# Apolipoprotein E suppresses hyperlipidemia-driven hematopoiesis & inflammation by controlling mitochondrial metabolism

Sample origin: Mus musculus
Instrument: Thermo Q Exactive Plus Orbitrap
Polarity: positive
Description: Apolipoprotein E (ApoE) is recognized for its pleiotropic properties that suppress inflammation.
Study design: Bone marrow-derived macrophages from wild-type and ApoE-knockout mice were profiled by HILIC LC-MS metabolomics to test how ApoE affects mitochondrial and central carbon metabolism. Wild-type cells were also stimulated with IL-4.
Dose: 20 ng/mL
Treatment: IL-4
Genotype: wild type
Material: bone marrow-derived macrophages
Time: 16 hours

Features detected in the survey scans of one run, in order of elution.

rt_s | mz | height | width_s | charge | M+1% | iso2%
732 | 288.0873 | 4.9e5 | 14 | 1 | 7 | -
732 | 386.1238 | 3.1e5 | 14 | 1 | 17 | -
732 | 153.0634 | 2.7e5 | 56 | - | - | -
732 | 315.0869 | 2.5e5 | 12 | - | - | -
732 | 375.0981 | 1.8e5 | 14 | - | - | -
732 | 308.0642 | 1.5e5 | 20 | - | - | -
732 | 123.0505 | 1.2e5 | 19 | - | - | -
732 | 384.9807 | 1.1e5 | 15 | - | - | -
732 | 138.0550 | 1.1e5 | 12 | - | - | -
732 | 289.0713 | 9.9e4 | 14 | - | - | -
732 | 331.0609 | 9.5e4 | 14 | - | - | -
732 | 123.0594 | 9.4e4 | 9 | - | - | -
732 | 262.2015 | 6.3e4 | 15 | - | - | -
733 | 73.7885 | 2.5e5 | 12 | - | - | -
733 | 124.0524 | 1.2e5 | 10 | - | - | -
733 | 110.0601 | 5.4e4 | 53 | - | - | -
735 | 652.0518 | 9.8e5 | 12 | 1 | 19 | -
735 | 204.0865 | 5.8e5 | 10 | 1 | 10 | -
735 | 674.0327 | 4.0e5 | 14 | 1 | 21 | -
735 | 422.0358 | 2.0e5 | 9 | - | - | -
735 | 646.0436 | 1.9e5 | 12 | - | - | -
735 | 668.0256 | 1.7e5 | 12 | - | - | -
735 | 64.0179 | 1.7e5 | 10 | - | - | -
735 | 186.0762 | 1.4e5 | 12 | - | - | -
735 | 282.1183 | 9.5e4 | 14 | - | - | -
735 | 123.0600 | 8.7e4 | 15 | - | - | -
735 | 64.0188 | 7.1e4 | 14 | - | - | -
737 | 158.1652 | 4.9e5 | 44 | - | - | -
737 | 217.1047 | 2.4e5 | 68 | - | - | -
737 | 346.0198 | 2.1e5 | 10 | - | - | -
737 | 231.0975 | 1.4e5 | 15 | - | - | -
737 | 690.0064 | 1.0e5 | 10 | - | - | -
737 | 144.0656 | 7.4e4 | 24 | - | - | -
738 | 271.1037 | 2.5e5 | 12 | - | - | -
738 | 368.0018 | 8.5e4 | 12 | - | - | -
738 | 293.0855 | 8.1e4 | 10 | - | - | -
740 | 349.0542 | 2.3e5 | 12 | - | - | -
740 | 371.0360 | 7.5e4 | 12 | - | - | -
740 | 438.1716 | 6.3e4 | 9 | - | - | -
742 | 483.1213 | 3.5e5 | 10 | 1 | 20 | -
742 | 262.1035 | 1.5e5 | 19 | - | - | -
742 | 505.1032 | 1.4e5 | 10 | - | - | -
743 | 78.9557 | 1.7e5 | 21 | - | - | -
743 | 187.0045 | 1.1e5 | 14 | - | - | -
743 | 430.0889 | 8.3e4 | 9 | - | - | -
743 | 246.9333 | 6.8e4 | 12 | - | - | -
743 | 370.9948 | 5.7e4 | 14 | - | - | -
745 | 222.0049 | 9.0e5 | 66 | 1 | 7 | -
745 | 136.9402 | 4.1e5 | 62 | - | - | -
745 | 164.9300 | 3.0e5 | 12 | - | - | -
745 | 206.0274 | 3.0e5 | 69 | - | - | -
745 | 408.1069 | 2.3e5 | 12 | - | - | -
745 | 183.9743 | 1.5e5 | 16 | - | - | -
745 | 180.9784 | 1.4e5 | 71 | - | - | -
745 | 180.9038 | 1.1e5 | 10 | - | - | -
745 | 292.1140 | 8.2e4 | 7 | - | - | -
745 | 278.9553 | 6.5e4 | 56 | - | - | -
745 | 204.1341 | 5.5e4 | 7 | - | - | -
745 | 237.9788 | 5.5e4 | 19 | - | - | -
747 | 221.0768 | 7.2e5 | 10 | - | - | -
747 | 142.9481 | 5.9e5 | 14 | - | - | -
747 | 489.1144 | 4.5e5 | 9 | 1 | 14 | -
747 | 380.1037 | 1.2e5 | 9 | - | - | -
747 | 511.0968 | 1.1e5 | 10 | - | - | -
747 | 265.0408 | 1.0e5 | 9 | - | - | -
747 | 243.0588 | 9.4e4 | 9 | - | - | -
749 | 358.1219 | 5.4e5 | 12 | - | - | -
749 | 659.1178 | 3.8e5 | 9 | 1 | 25 | -
749 | 681.0986 | 1.6e5 | 7 | - | - | -
749 | 158.9219 | 1.2e5 | 16 | - | - | -
749 | 379.0374 | 1.2e5 | 7 | - | - | -
749 | 451.2397 | 7.7e4 | 9 | - | - | -
749 | 374.0956 | 6.0e4 | 9 | - | - | -
750 | 336.1400 | 1.5e6 | 12 | - | - | -
750 | 637.1355 | 9.4e5 | 9 | 1 | 23 | -
750 | 335.0736 | 5.3e5 | 10 | 1 | 10 | -
750 | 324.0589 | 4.0e5 | 10 | - | - | -
750 | 357.0555 | 2.2e5 | 10 | - | - | -
750 | 653.1087 | 1.1e5 | 9 | - | - | -
750 | 346.0397 | 1.0e5 | 10 | - | - | -
752 | 246.9236 | 3.0e5 | 10 | - | - | -
752 | 205.9470 | 2.2e5 | 9 | - | - | -
752 | 297.0343 | 1.8e5 | 10 | - | - | -
752 | 262.8976 | 1.8e5 | 10 | - | - | -
752 | 735.1032 | 1.3e5 | 9 | - | - | -
752 | 196.8684 | 9.8e4 | 9 | - | - | -
752 | 112.0506 | 7.9e4 | 64 | - | - | -
752 | 328.9262 | 7.7e4 | 7 | - | - | -
752 | 204.9131 | 6.4e4 | 7 | - | - | -
752 | 218.0552 | 5.7e4 | 10 | - | - | -
754 | 158.9125 | 1.4e6 | 9 | - | - | -
754 | 262.8880 | 1.4e6 | 9 | - | - | -
754 | 247.1665 | 7.9e5 | 218 | - | - | -
754 | 180.8944 | 7.8e5 | 9 | - | - | -
754 | 192.0396 | 6.7e5 | 12 | - | - | -
754 | 170.0811 | 5.5e5 | 29 | - | - | -
754 | 278.8618 | 5.2e5 | 9 | - | - | -
754 | 395.1956 | 4.2e5 | 7 | - | - | -
754 | 422.1952 | 3.6e5 | 7 | - | - | -
754 | 284.8698 | 3.2e5 | 7 | - | - | -
754 | 170.0924 | 3.1e5 | 10 | - | - | -
754 | 351.1581 | 3.1e5 | 9 | - | - | -
754 | 301.1870 | 2.9e5 | 9 | - | - | -
754 | 324.1582 | 2.5e5 | 7 | - | - | -
754 | 382.8367 | 2.5e5 | 7 | - | - | -
754 | 199.9391 | 2.1e5 | 10 | - | - | -
754 | 257.0417 | 1.9e5 | 20 | - | - | -
754 | 144.9343 | 1.8e5 | 7 | - | - | -
754 | 300.8438 | 1.7e5 | 7 | - | - | -
754 | 214.0217 | 1.5e5 | 12 | - | - | -
754 | 208.0134 | 1.3e5 | 19 | - | - | -
754 | 239.0316 | 1.3e5 | 12 | - | - | -
754 | 187.0615 | 1.2e5 | 12 | - | - | -
754 | 260.0015 | 1.2e5 | 9 | - | - | -
754 | 193.1182 | 1.1e5 | 25 | - | - | -
754 | 185.9611 | 1.1e5 | 7 | - | - | -
754 | 146.1176 | 9.8e4 | 25 | - | - | -
754 | 304.0612 | 9.1e4 | 9 | - | - | -
754 | 324.0454 | 8.4e4 | 21 | - | - | -
754 | 127.0866 | 8.4e4 | 71 | - | - | -
754 | 318.1292 | 8.2e4 | 17 | - | - | -
754 | 259.9514 | 8.0e4 | 7 | - | - | -
754 | 445.2328 | 7.9e4 | 12 | - | - | -
754 | 289.0713 | 7.5e4 | 10 | - | - | -
754 | 233.0661 | 7.5e4 | 10 | - | - | -
754 | 274.9594 | 7.3e4 | 7 | - | - | -
754 | 200.0735 | 7.1e4 | 8 | - | - | -
754 | 204.1232 | 6.4e4 | 24 | - | - | -
754 | 281.9330 | 6.3e4 | 9 | - | - | -
754 | 152.0707 | 5.7e4 | 10 | - | - | -
756 | 101.0710 | 1.3e6 | 27 | 1 | 4 | -
756 | 130.0500 | 1.2e6 | 8 | - | - | -
756 | 257.9326 | 1.1e6 | 9 | - | - | -
756 | 175.1078 | 6.0e5 | 10 | - | - | -
756 | 137.9832 | 5.4e5 | 7 | - | - | -
756 | 252.1077 | 4.2e5 | 12 | - | - | -
756 | 252.9771 | 4.2e5 | 7 | - | - | -
756 | 190.1074 | 3.9e5 | 10 | - | - | -
756 | 308.0910 | 3.8e5 | 20 | - | - | -
756 | 310.1132 | 3.3e5 | 8 | - | - | -
756 | 473.9235 | 3.2e5 | 5 | - | - | -
756 | 133.0278 | 3.1e5 | 7 | - | - | -
756 | 120.0656 | 2.7e5 | 19 | - | - | -
756 | 162.1125 | 2.5e5 | 10 | - | - | -
756 | 278.1055 | 2.4e5 | 18 | - | - | -
756 | 224.9917 | 2.3e5 | 10 | - | - | -
756 | 252.1443 | 1.9e5 | 7 | - | - | -
756 | 291.1183 | 1.8e5 | 5 | - | - | -
756 | 294.1547 | 1.6e5 | 15 | - | - | -
756 | 174.8865 | 1.3e5 | 7 | - | - | -
756 | 506.2778 | 1.2e5 | 22 | - | - | -
756 | 190.1436 | 1.1e5 | 22 | - | - | -
756 | 235.9503 | 1.0e5 | 7 | - | - | -
756 | 194.1026 | 9.8e4 | 10 | - | - | -
756 | 234.0971 | 9.2e4 | 7 | - | - | -
756 | 298.0966 | 9.1e4 | 13 | - | - | -
756 | 189.0580 | 8.0e4 | 10 | - | - | -
756 | 60.0640 | 6.8e4 | 29 | - | - | -
756 | 158.0812 | 6.7e4 | 26 | - | - | -
756 | 324.1834 | 6.0e4 | 36 | - | - | -
756 | 174.1489 | 5.5e4 | 9 | - | - | -
756 | 102.0914 | 5.4e4 | 29 | - | - | -
757 | 258.1101 | 1.2e6 | 17 | 1 | 11 | -
757 | 369.9481 | 4.4e5 | 8 | - | - | -
757 | 337.1426 | 4.4e5 | 24 | - | - | -
757 | 375.9558 | 3.5e5 | 7 | - | - | -
757 | 196.0732 | 2.4e5 | 20 | - | - | -
757 | 302.0634 | 1.9e5 | 10 | - | - | -
757 | 290.0821 | 1.9e5 | 7 | - | - | -
757 | 280.1393 | 1.6e5 | 7 | - | - | -
757 | 358.1091 | 1.4e5 | 8 | - | - | -
757 | 296.0975 | 1.3e5 | 10 | - | - | -
757 | 129.0658 | 8.1e4 | 22 | - | - | -
757 | 471.1823 | 7.1e4 | 7 | - | - | -
757 | 220.0813 | 6.5e4 | 7 | - | - | -
757 | 192.1593 | 6.0e4 | 10 | - | - | -
757 | 176.0920 | 5.7e4 | 48 | - | - | -
759 | 331.9922 | 5.1e5 | 10 | - | - | -
759 | 565.0095 | 5.1e5 | 8 | - | - | -
759 | 266.1054 | 1.5e5 | 18 | - | - | -
759 | 364.1421 | 1.3e5 | 17 | - | - | -
759 | 108.0682 | 1.1e5 | 64 | - | - | -
759 | 408.1793 | 1.0e5 | 22 | - | - | -
759 | 260.1609 | 9.3e4 | 12 | - | - | -
761 | 381.0931 | 6.3e5 | 8 | - | - | -
761 | 212.1566 | 5.1e5 | 15 | - | - | -
761 | 270.0962 | 4.5e5 | 10 | - | - | -
761 | 212.0758 | 3.6e5 | 10 | - | - | -
761 | 754.0619 | 3.6e5 | 8 | - | - | -
761 | 132.0725 | 3.2e5 | 7 | - | - | -
761 | 543.0288 | 3.1e5 | 8 | - | - | -
761 | 483.0448 | 2.3e5 | 8 | - | - | -
761 | 234.0367 | 2.2e5 | 10 | - | - | -
761 | 248.0873 | 2.1e5 | 12 | - | - | -
761 | 776.0429 | 2.0e5 | 7 | - | - | -
761 | 184.0732 | 1.9e5 | 13 | - | - | -
761 | 212.0143 | 1.7e5 | 8 | - | - | -
761 | 428.1759 | 1.6e5 | 10 | - | - | -
761 | 210.6090 | 1.5e5 | 7 | - | - | -
761 | 405.0677 | 1.3e5 | 7 | - | - | -
761 | 213.4916 | 1.2e5 | 7 | - | - | -
761 | 217.0111 | 1.0e5 | 12 | - | - | -
761 | 312.1553 | 9.7e4 | 20 | - | - | -
761 | 132.0657 | 7.5e4 | 15 | - | - | -
761 | 388.1832 | 6.5e4 | 91 | - | - | -
761 | 309.0943 | 5.5e4 | 12 | - | - | -
762 | 312.0021 | 8.1e5 | 12 | - | - | -
762 | 231.9884 | 7.2e5 | 12 | - | - | -
762 | 461.0355 | 7.2e5 | 12 | - | - | -
762 | 275.0516 | 7.1e5 | 12 | - | - | -
762 | 235.0220 | 4.3e5 | 12 | - | - | -
762 | 194.0324 | 3.8e5 | 12 | - | - | -
762 | 191.0664 | 3.6e5 | 12 | - | - | -
762 | 343.1121 | 3.0e5 | 8 | - | - | -
762 | 132.0716 | 2.7e5 | 8 | - | - | -
762 | 122.9950 | 2.7e5 | 12 | - | - | -
762 | 234.0153 | 2.6e5 | 13 | - | - | -
762 | 505.0268 | 2.3e5 | 8 | - | - | -
762 | 132.0820 | 2.3e5 | 12 | - | - | -
762 | 131.0816 | 2.3e5 | 18 | - | - | -
762 | 243.1336 | 1.8e5 | 18 | - | - | -
762 | 750.6212 | 1.8e5 | 7 | - | - | -
762 | 332.0429 | 1.3e5 | 15 | - | - | -
762 | 167.0448 | 1.3e5 | 10 | - | - | -
762 | 132.0706 | 1.2e5 | 12 | - | - | -
762 | 332.0669 | 1.2e5 | 8 | - | - | -
762 | 186.0528 | 1.1e5 | 7 | - | - | -
762 | 658.3814 | 1.0e5 | 8 | - | - | -
762 | 125.0822 | 1.0e5 | 29 | - | - | -
762 | 198.0528 | 9.7e4 | 22 | - | - | -
762 | 238.0921 | 9.1e4 | 19 | - | - | -
762 | 332.0019 | 7.4e4 | 15 | - | - | -
762 | 132.0200 | 7.1e4 | 10 | - | - | -
762 | 314.0562 | 7.0e4 | 7 | - | - | -
762 | 300.2016 | 7.0e4 | 19 | - | - | -
762 | 301.1272 | 6.9e4 | 13 | - | - | -
764 | 136.0482 | 1.3e6 | 17 | - | - | -
764 | 212.0514 | 1.1e6 | 15 | - | - | -
764 | 845.1479 | 1.1e6 | 8 | 1 | 20 | -
764 | 867.1301 | 7.1e5 | 8 | 1 | 22 | 16
764 | 195.0167 | 6.4e5 | 12 | - | - | -
764 | 133.0738 | 4.7e5 | 12 | - | - | -
764 | 325.1017 | 3.9e5 | 10 | - | - | -
764 | 761.6105 | 2.0e5 | 7 | - | - | -
764 | 291.0167 | 2.0e5 | 17 | - | - | -
764 | 123.9790 | 2.0e5 | 8 | - | - | -
764 | 672.0696 | 1.9e5 | 8 | - | - | -
764 | 667.0860 | 1.6e5 | 7 | - | - | -
764 | 469.0487 | 1.6e5 | 13 | - | - | -
764 | 327.9761 | 1.6e5 | 10 | - | - | -
764 | 162.9878 | 1.1e5 | 10 | - | - | -
764 | 177.0746 | 1.1e5 | 15 | - | - | -
764 | 216.9983 | 1.1e5 | 10 | - | - | -
764 | 96.0637 | 5.8e4 | 113 | - | - | -
766 | 467.0425 | 8.9e5 | 12 | - | - | -
766 | 678.0762 | 5.0e5 | 8 | - | - | -
766 | 212.1606 | 4.8e5 | 10 | - | - | -
766 | 212.0264 | 4.6e5 | 12 | - | - | -
766 | 578.1128 | 3.5e5 | 8 | - | - | -
766 | 154.0587 | 2.1e5 | 13 | - | - | -
766 | 271.9808 | 1.8e5 | 15 | - | - | -
766 | 449.0322 | 1.8e5 | 12 | - | - | -
766 | 889.1113 | 1.6e5 | 7 | - | - | -
766 | 275.0392 | 1.3e5 | 15 | - | - | -
766 | 600.0948 | 1.3e5 | 8 | - | - | -
766 | 210.6135 | 1.2e5 | 10 | - | - | -
766 | 114.0698 | 1.2e5 | 25 | - | - | -
766 | 483.0169 | 1.2e5 | 13 | - | - | -
766 | 316.0653 | 1.1e5 | 13 | - | - | -
766 | 213.4872 | 1.1e5 | 12 | - | - | -
766 | 381.1685 | 1.0e5 | 17 | - | - | -
766 | 132.1334 | 9.4e4 | 10 | - | - | -
766 | 84.0574 | 7.9e4 | 76 | - | - | -
766 | 212.1281 | 7.8e4 | 20 | - | - | -
766 | 158.1176 | 6.7e4 | 83 | - | - | -
766 | 200.9967 | 6.4e4 | 35 | - | - | -
767 | 253.9703 | 8.4e5 | 17 | - | - | -
767 | 389.0594 | 4.6e5 | 12 | - | - | -
767 | 778.0960 | 2.6e5 | 10 | - | - | -
767 | 279.6860 | 2.4e5 | 8 | 2 | 38 | -
767 | 489.0250 | 1.8e5 | 10 | - | - | -
767 | 700.0588 | 1.0e5 | 8 | - | - | -
767 | 350.1111 | 8.3e4 | 7 | - | - | -
767 | 204.0866 | 5.6e4 | 22 | - | - | -
769 | 359.1243 | 7.2e5 | 10 | - | - | -
769 | 386.1239 | 2.8e5 | 10 | - | - | -
769 | 395.1952 | 2.3e5 | 10 | - | - | -
769 | 277.9887 | 2.3e5 | 12 | - | - | -
769 | 338.0097 | 1.9e5 | 20 | - | - | -
769 | 800.0784 | 1.8e5 | 8 | - | - | -
769 | 152.0220 | 1.7e5 | 15 | - | - | -
769 | 296.1161 | 1.7e5 | 15 | - | - | -
769 | 259.9785 | 1.5e5 | 15 | - | - | -
769 | 353.9836 | 1.5e5 | 13 | - | - | -
769 | 411.0412 | 1.4e5 | 10 | - | - | -
769 | 86.0713 | 1.0e5 | 29 | - | - | -
769 | 293.9630 | 8.1e4 | 18 | - | - | -
769 | 344.1138 | 7.9e4 | 12 | - | - | -
769 | 457.1613 | 7.7e4 | 12 | - | - | -
769 | 170.0326 | 6.8e4 | 15 | - | - | -
769 | 157.0392 | 6.6e4 | 8 | - | - | -
769 | 126.0663 | 6.4e4 | 20 | - | - | -
769 | 359.9916 | 6.2e4 | 8 | - | - | -
769 | 333.0585 | 5.9e4 | 7 | - | - | -
769 | 166.0976 | 5.5e4 | 12 | - | - | -
771 | 589.0441 | 1.0e6 | 12 | 1 | 20 | -
771 | 200.0059 | 7.9e5 | 13 | - | - | -
771 | 405.0091 | 5.5e5 | 13 | - | - | -
771 | 422.0359 | 4.9e5 | 13 | - | - | -
771 | 219.0504 | 3.9e5 | 15 | - | - | -
771 | 193.9980 | 3.7e5 | 15 | - | - | -
771 | 375.0981 | 2.9e5 | 8 | - | - | -
771 | 430.1612 | 2.5e5 | 10 | - | - | -
771 | 115.0632 | 2.2e5 | 39 | - | - | -
771 | 402.0977 | 2.1e5 | 10 | - | - | -
771 | 215.9799 | 1.9e5 | 13 | - | - | -
771 | 246.1812 | 1.6e5 | 19 | - | - | -
771 | 172.1192 | 1.5e5 | 22 | - | - | -
771 | 605.0178 | 1.5e5 | 10 | - | - | -
771 | 334.1370 | 1.4e5 | 12 | - | - | -
771 | 304.0610 | 1.3e5 | 10 | - | - | -
771 | 313.9654 | 1.3e5 | 13 | - | - | -
771 | 822.0598 | 1.1e5 | 7 | - | - | -
771 | 330.0977 | 1.0e5 | 15 | - | - | -
771 | 302.1029 | 8.4e4 | 20 | - | - | -
771 | 156.0355 | 8.3e4 | 12 | - | - | -
771 | 316.0154 | 8.1e4 | 18 | - | - | -
771 | 329.9394 | 7.7e4 | 8 | - | - | -
771 | 433.0236 | 6.3e4 | 8 | - | - | -
772 | 611.0251 | 2.9e5 | 13 | 1 | 20 | -
772 | 331.0450 | 1.6e5 | 12 | - | - | -
772 | 221.9879 | 1.4e5 | 13 | - | - | -
772 | 315.0672 | 1.1e5 | 10 | - | - | -
772 | 391.0656 | 9.2e4 | 8 | - | - | -
774 | 633.0070 | 1.1e5 | 10 | - | - | -
774 | 304.0080 | 5.8e4 | 15 | - | - | -
776 | 324.0589 | 6.5e5 | 12 | 1 | 10 | -
776 | 291.0821 | 3.0e5 | 10 | - | - | -
776 | 346.0406 | 1.8e5 | 12 | - | - | -
776 | 313.0640 | 1.4e5 | 8 | - | - | -
776 | 104.9887 | 8.3e4 | 47 | - | - | -
777 | 202.9693 | 1.4e6 | 47 | 1 | 5 | 7
777 | 268.9985 | 1.3e6 | 20 | 1 | 7 | -
777 | 222.0050 | 9.1e5 | 128 | 1 | 8 | -
777 | 128.9535 | 6.8e5 | 17 | - | - | -
777 | 142.9481 | 4.4e5 | 19 | - | - | -
777 | 284.9723 | 4.0e5 | 22 | - | - | -
777 | 262.9819 | 3.5e5 | 22 | - | - | -
777 | 247.0040 | 3.1e5 | 19 | - | - | -
777 | 144.9275 | 2.6e5 | 17 | - | - | -
777 | 105.9956 | 2.3e5 | 49 | - | - | -
777 | 164.9301 | 2.0e5 | 17 | - | - | -
777 | 351.0015 | 1.4e5 | 19 | - | - | -
777 | 82.9449 | 1.4e5 | 25 | - | - | -
777 | 158.9221 | 1.4e5 | 17 | - | - | -
777 | 114.0621 | 1.3e5 | 29 | - | - | -
777 | 226.9878 | 1.2e5 | 15 | - | - | -
777 | 106.9716 | 1.2e5 | 19 | - | - | -
777 | 366.0963 | 1.1e5 | 10 | - | - | -
777 | 180.9039 | 9.0e4 | 15 | - | - | -
777 | 206.9874 | 8.5e4 | 7 | - | - | -
777 | 162.9509 | 8.4e4 | 20 | - | - | -
777 | 329.0066 | 7.9e4 | 14 | - | - | -
777 | 104.9960 | 7.7e4 | 24 | - | - | -
777 | 366.9753 | 7.5e4 | 14 | - | - | -
777 | 251.0323 | 7.5e4 | 47 | - | - | -
777 | 426.9883 | 7.5e4 | 15 | - | - | -
777 | 368.0226 | 7.0e4 | 7 | - | - | -
777 | 105.0458 | 6.5e4 | 30 | - | - | -
777 | 147.9980 | 5.6e4 | 10 | - | - | -
777 | 360.9580 | 5.6e4 | 10 | - | - | -
777 | 288.9923 | 5.6e4 | 10 | - | - | -
779 | 80.9479 | 4.0e5 | 49 | - | - | -
779 | 344.9844 | 1.7e5 | 15 | - | - | -
779 | 62.9820 | 1.5e5 | 20 | - | - | -
779 | 238.0380 | 1.4e5 | 8 | - | - | -
779 | 183.9746 | 1.1e5 | 15 | - | - | -
779 | 135.0029 | 6.9e4 | 47 | - | - | -
779 | 243.0264 | 5.4e4 | 10 | - | - | -
782 | 243.9489 | 1.1e5 | 34 | - | - | -
782 | 419.0076 | 6.3e4 | 7 | - | - | -
782 | 164.0000 | 5.7e4 | 12 | - | - | -
784 | 207.9722 | 5.5e5 | 29 | - | - | -
784 | 375.0438 | 2.9e5 | 15 | - | - | -
784 | 129.1386 | 1.7e5 | 103 | - | - | -
784 | 283.9670 | 1.7e5 | 22 | - | - | -
784 | 142.0896 | 1.5e5 | 22 | - | - | -
784 | 397.0259 | 1.2e5 | 15 | - | - | -
784 | 319.0429 | 9.0e4 | 15 | - | - | -
784 | 305.9488 | 8.2e4 | 32 | - | - | -
784 | 105.0386 | 7.7e4 | 54 | - | - | -
784 | 289.9752 | 7.3e4 | 24 | - | - | -
786 | 353.0620 | 6.2e5 | 13 | - | - | -
786 | 142.0196 | 4.8e5 | 7 | - | - | -
786 | 223.9461 | 2.4e5 | 32 | - | - | -
786 | 297.0610 | 1.7e5 | 13 | - | - | -
786 | 142.0177 | 1.6e5 | 13 | - | - | -
786 | 267.9934 | 1.4e5 | 20 | - | - | -
786 | 364.9650 | 1.1e5 | 22 | - | - | -
786 | 142.0070 | 9.5e4 | 17 | - | - | -
